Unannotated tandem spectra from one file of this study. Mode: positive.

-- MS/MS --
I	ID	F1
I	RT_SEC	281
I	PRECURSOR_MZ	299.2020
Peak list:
107.0876 → 3, 119.0874 → 3, 131.0871 → 4, 145.0598 → 4, 159.0723 → 24, 159.0821 → 100, 160.0815 → 10, 160.0883 → 5,
161.0941 → 4, 195.1212 → 4, 211.1522 → 3, 269.0710 → 3, 269.0827 → 9, 299.2038 → 43

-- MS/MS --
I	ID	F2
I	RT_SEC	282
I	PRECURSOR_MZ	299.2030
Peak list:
102.0077 → 3, 102.0152 → 3, 120.0265 → 5, 135.0823 → 3, 145.0608 → 5, 157.0955 → 4, 159.0805 → 100, 160.0845 → 9,
171.1177 → 3, 199.1180 → 3, 241.0897 → 3, 269.0794 → 10, 269.0948 → 6, 299.1988 → 35

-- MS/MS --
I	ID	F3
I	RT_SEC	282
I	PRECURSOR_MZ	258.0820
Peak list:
114.0506 → 6, 140.0524 → 11, 143.0362 → 6, 143.0816 → 6, 159.0793 → 6, 169.0534 → 100, 170.0612 → 12, 185.0392 → 7,
186.0631 → 6, 197.0396 → 30, 197.0505 → 54, 198.0459 → 6, 198.0561 → 9, 214.0480 → 53

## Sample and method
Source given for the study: Fungi
Mass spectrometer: Xevo G2-S QTof
Study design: Fungal isolates from the Brazilian Amazon, obtained from different sources, were cultured on solid medium and extracted for untargeted metabolomics. Each isolate is profiled once, so the design is a survey without defined comparison groups.
Medium: solid medium
Extract: ethyl acetate (100%)
Material: fungal culture
Method: Xevo G2-S QTof, ESI positive, reverse phase C18
Dataset: Fungi from Brazilian amazon - MMSRG
